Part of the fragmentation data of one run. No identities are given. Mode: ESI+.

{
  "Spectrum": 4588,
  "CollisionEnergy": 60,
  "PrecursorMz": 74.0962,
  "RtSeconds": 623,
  "mz_array": [56.058, 74.096],
  "intensity_array": [1, 100]
}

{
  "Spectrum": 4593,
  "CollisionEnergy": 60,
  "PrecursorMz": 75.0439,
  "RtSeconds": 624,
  "mz_array": [75.044, 75.100],
  "intensity_array": [100, 17]
}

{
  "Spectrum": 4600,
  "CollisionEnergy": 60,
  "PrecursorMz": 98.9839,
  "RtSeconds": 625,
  "mz_array": [80.973, 98.984],
  "intensity_array": [2, 100]
}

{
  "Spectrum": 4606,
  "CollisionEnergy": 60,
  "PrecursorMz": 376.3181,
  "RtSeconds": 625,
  "mz_array": [71.760, 75.363, 85.449, 90.401, 90.976, 91.446, 91.451, 102.687, 124.309, 170.813, 376.318],
  "intensity_array": [2, 2, 2, 2, 3, 4, 6, 3, 2, 3, 100]
}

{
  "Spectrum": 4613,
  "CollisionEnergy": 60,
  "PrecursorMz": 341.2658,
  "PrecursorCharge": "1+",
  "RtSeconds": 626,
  "mz_array": [85.316, 90.976, 198.903, 341.266],
  "intensity_array": [1, 1, 1, 100]
}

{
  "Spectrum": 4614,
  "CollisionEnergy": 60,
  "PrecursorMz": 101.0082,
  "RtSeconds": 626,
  "mz_array": [59.049, 69.070, 73.065, 86.993],
  "intensity_array": [100, 17, 2, 1]
}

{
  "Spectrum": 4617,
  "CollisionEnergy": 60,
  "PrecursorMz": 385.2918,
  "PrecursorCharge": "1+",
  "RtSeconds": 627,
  "mz_array": [84.960, 105.096, 121.071, 143.846, 196.245, 204.172, 321.775, 385.292],
  "intensity_array": [1, 1, 1, 1, 1, 1, 1, 100]
}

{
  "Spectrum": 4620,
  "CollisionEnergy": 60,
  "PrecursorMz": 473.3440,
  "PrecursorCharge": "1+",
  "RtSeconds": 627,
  "mz_array": [54.911, 62.005, 201.200, 338.330, 371.940, 473.345],
  "intensity_array": [1, 1, 1, 1, 1, 100]
}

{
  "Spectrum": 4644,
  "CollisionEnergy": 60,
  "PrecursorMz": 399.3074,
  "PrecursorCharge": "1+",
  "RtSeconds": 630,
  "mz_array": [99.826, 399.308],
  "intensity_array": [2, 100]
}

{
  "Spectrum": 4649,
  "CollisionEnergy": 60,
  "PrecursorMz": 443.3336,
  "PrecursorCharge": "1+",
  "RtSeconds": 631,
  "mz_array": [110.833, 261.132, 443.334],
  "intensity_array": [2, 1, 100]
}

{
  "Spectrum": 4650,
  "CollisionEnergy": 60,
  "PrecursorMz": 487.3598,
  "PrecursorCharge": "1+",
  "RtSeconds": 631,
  "mz_array": [121.839, 142.938, 487.360],
  "intensity_array": [2, 1, 100]
}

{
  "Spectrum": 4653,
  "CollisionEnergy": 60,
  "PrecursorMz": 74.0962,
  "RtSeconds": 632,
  "mz_array": [56.058, 74.096],
  "intensity_array": [1, 100]
}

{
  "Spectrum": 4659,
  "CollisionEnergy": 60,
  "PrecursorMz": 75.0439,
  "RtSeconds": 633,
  "mz_array": [75.044, 75.100],
  "intensity_array": [100, 17]
}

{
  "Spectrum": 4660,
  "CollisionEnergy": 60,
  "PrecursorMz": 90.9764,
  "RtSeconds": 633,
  "mz_array": [59.049, 62.982, 65.039],
  "intensity_array": [100, 50, 37]
}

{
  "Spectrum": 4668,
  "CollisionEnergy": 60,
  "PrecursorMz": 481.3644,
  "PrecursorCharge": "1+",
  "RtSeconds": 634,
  "mz_array": [89.059, 133.086, 481.365],
  "intensity_array": [1, 1, 100]
}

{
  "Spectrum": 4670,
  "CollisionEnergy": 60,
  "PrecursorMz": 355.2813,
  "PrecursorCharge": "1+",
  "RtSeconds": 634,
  "mz_array": [67.054, 81.070, 88.076, 112.131, 355.282],
  "intensity_array": [1, 1, 1, 1, 100]
}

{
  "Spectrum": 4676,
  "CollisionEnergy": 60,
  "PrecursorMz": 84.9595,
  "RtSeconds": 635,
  "mz_array": [56.965, 70.980, 71.952, 74.976, 84.960],
  "intensity_array": [100, 3, 4, 1, 76]
}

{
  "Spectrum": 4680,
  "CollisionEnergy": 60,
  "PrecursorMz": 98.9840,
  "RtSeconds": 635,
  "mz_array": [62.963, 80.973, 98.984],
  "intensity_array": [1, 2, 100]
}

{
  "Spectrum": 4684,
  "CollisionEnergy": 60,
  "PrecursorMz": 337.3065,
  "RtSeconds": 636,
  "mz_array": [53.974, 60.081, 228.976],
  "intensity_array": [44, 100, 50]
}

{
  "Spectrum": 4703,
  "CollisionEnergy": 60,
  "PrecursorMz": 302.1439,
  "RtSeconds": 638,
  "mz_array": [56.965, 65.009, 84.960, 98.885, 302.146],
  "intensity_array": [20, 11, 100, 16, 99]
}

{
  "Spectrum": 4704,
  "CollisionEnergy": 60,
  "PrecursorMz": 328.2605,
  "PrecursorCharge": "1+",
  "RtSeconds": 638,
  "mz_array": [149.895, 204.900, 225.750, 240.138, 328.261],
  "intensity_array": [13, 13, 13, 14, 100]
}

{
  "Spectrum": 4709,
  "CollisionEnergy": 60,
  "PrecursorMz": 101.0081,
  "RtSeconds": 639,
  "mz_array": [59.049, 69.070],
  "intensity_array": [100, 21]
}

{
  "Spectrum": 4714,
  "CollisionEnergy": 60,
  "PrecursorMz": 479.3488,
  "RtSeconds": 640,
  "mz_array": [106.146, 441.021, 465.972, 479.350],
  "intensity_array": [6, 8, 7, 100]
}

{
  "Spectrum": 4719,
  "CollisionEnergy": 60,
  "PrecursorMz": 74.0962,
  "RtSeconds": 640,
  "mz_array": [56.058, 74.096],
  "intensity_array": [1, 100]
}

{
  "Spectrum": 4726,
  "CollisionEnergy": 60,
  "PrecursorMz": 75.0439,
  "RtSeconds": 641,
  "mz_array": [75.044, 75.100],
  "intensity_array": [100, 19]
}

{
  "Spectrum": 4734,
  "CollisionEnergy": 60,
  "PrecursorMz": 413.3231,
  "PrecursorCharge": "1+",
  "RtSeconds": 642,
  "mz_array": [91.054, 217.105, 301.140, 413.324],
  "intensity_array": [1, 1, 1, 100]
}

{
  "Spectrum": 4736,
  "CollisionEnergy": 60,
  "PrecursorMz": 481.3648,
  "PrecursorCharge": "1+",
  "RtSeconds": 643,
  "mz_array": [191.983, 245.152, 276.056, 463.354, 481.365],
  "intensity_array": [1, 3, 1, 2, 100]
}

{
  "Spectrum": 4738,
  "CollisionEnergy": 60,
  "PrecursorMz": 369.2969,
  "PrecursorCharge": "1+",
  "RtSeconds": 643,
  "mz_array": [88.075, 164.930, 186.911, 369.297],
  "intensity_array": [1, 1, 1, 100]
}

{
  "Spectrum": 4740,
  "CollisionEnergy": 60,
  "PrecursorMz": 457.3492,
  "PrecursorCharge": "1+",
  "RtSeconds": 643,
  "mz_array": [95.085, 105.045, 261.131, 350.182, 457.350],
  "intensity_array": [1, 1, 1, 1, 100]
}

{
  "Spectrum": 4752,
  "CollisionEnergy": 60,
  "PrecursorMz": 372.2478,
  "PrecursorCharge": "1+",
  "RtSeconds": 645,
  "mz_array": [62.982, 90.977, 226.080, 304.261],
  "intensity_array": [1, 100, 1, 9]
}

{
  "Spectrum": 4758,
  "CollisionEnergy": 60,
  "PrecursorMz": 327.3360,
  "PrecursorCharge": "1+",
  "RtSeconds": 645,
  "mz_array": [91.979, 140.186, 290.168],
  "intensity_array": [92, 93, 100]
}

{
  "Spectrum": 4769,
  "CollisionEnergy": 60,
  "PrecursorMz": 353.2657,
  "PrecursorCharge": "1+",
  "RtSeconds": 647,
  "mz_array": [52.477, 61.523, 81.516, 91.446, 91.451, 100.175, 125.245, 127.292, 151.350, 250.228, 353.265],
  "intensity_array": [9, 9, 11, 18, 25, 14, 12, 12, 11, 13, 100]
}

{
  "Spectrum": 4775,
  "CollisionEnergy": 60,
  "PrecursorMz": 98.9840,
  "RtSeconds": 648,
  "mz_array": [62.963, 80.973, 98.984],
  "intensity_array": [1, 2, 100]
}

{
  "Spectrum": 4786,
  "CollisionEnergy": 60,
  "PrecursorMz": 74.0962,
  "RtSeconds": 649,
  "mz_array": [56.058, 74.096],
  "intensity_array": [1, 100]
}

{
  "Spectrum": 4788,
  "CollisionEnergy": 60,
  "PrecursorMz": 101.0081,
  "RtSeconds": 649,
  "mz_array": [59.049, 69.070],
  "intensity_array": [100, 20]
}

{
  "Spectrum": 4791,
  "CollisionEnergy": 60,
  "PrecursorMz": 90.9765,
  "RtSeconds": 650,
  "mz_array": [59.049, 62.076, 62.982, 65.039],
  "intensity_array": [95, 32, 100, 44]
}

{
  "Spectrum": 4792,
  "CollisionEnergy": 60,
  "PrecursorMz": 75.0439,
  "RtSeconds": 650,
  "mz_array": [75.044, 75.100],
  "intensity_array": [100, 19]
}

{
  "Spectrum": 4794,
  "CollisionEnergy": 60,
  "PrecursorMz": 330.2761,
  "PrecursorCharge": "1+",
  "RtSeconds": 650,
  "mz_array": [81.075, 84.960, 164.930, 192.889, 210.899, 226.079, 228.910, 230.074, 256.905, 274.916, 330.276],
  "intensity_array": [14, 46, 27, 70, 84, 21, 75, 20, 38, 37, 100]
}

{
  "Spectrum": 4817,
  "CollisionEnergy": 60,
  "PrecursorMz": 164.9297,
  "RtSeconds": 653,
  "mz_array": [55.934, 56.942, 62.982, 68.982, 70.998, 72.937, 73.013, 74.953, 86.953, 86.993, 88.968, 90.948, 91.024, 101.008, 102.948, 104.963, 105.003, 118.943, 119.019, 122.974, 123.014, 132.958, 133.035, 136.953, 137.029, 150.969, 151.045, 164.930],
  "intensity_array": [4, 32, 6, 49, 2, 12, 3, 5, 2, 100, 4, 10, 6, 14, 2, 24, 75, 7, 84, 7, 8, 2, 6, 4, 21, 4, 2, 6]
}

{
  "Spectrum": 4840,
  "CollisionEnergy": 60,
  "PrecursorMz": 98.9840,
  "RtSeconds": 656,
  "mz_array": [80.974, 98.984],
  "intensity_array": [2, 100]
}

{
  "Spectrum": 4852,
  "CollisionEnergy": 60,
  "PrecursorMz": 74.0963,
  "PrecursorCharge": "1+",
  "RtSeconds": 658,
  "mz_array": [56.058, 74.096],
  "intensity_array": [1, 100]
}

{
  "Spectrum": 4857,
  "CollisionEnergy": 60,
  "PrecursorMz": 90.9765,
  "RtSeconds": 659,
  "mz_array": [55.980, 59.049, 62.982, 65.038],
  "intensity_array": [28, 100, 72, 44]
}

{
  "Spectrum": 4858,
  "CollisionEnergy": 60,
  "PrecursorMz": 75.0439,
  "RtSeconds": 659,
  "mz_array": [75.044, 75.100],
  "intensity_array": [100, 20]
}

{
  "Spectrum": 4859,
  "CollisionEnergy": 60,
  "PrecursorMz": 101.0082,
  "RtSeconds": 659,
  "mz_array": [59.049, 69.070],
  "intensity_array": [100, 21]
}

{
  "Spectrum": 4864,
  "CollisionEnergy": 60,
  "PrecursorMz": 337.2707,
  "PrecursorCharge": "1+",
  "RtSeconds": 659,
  "mz_array": [59.978, 60.081, 77.914, 337.271],
  "intensity_array": [6, 68, 7, 100]
}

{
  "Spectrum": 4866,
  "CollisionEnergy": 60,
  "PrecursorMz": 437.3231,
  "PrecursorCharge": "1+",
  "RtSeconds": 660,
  "mz_array": [51.908, 56.965, 74.059, 186.912, 204.922, 252.834, 254.899, 407.905, 437.324],
  "intensity_array": [2, 2, 2, 7, 2, 2, 5, 2, 100]
}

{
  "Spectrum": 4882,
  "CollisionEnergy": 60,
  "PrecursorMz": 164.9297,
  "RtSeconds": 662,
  "mz_array": [55.934, 56.942, 62.982, 68.982, 70.998, 72.937, 73.013, 74.953, 86.953, 86.993, 88.968, 90.948, 91.024, 96.988, 101.008, 102.948, 104.963, 105.003, 118.942, 119.019, 122.974, 123.014, 132.958, 133.034, 136.953, 137.029, 150.969, 164.930],
  "intensity_array": [3, 27, 5, 52, 2, 10, 3, 5, 2, 100, 4, 8, 6, 2, 14, 2, 20, 68, 6, 82, 6, 6, 2, 7, 3, 20, 3, 6]
}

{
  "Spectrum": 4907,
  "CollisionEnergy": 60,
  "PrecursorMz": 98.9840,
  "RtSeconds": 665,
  "mz_array": [62.963, 80.973, 98.984],
  "intensity_array": [1, 2, 100]
}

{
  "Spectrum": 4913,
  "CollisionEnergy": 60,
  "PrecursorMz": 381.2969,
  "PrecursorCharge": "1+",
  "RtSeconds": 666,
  "mz_array": [51.010, 56.965, 90.977, 96.110, 165.073, 381.297],
  "intensity_array": [13, 16, 20, 18, 20, 100]
}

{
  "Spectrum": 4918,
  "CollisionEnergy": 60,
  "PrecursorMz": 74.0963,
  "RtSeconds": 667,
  "mz_array": [56.058, 74.096],
  "intensity_array": [1, 100]
}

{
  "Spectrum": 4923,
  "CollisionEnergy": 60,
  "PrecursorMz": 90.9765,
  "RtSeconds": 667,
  "mz_array": [59.049, 59.089, 62.982],
  "intensity_array": [71, 32, 100]
}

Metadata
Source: Quercus ilex
MS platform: Thermo Q Exactive Orbitrap
Run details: time: day 12; material: leaf; treatment: combined stress (P. cinnamomi inoculation plus drought); method: positive mode; chromatography: Reversed phase; ACQUITY UPLC BEH C18 (100 x 2.1mm,1.7um)
Study: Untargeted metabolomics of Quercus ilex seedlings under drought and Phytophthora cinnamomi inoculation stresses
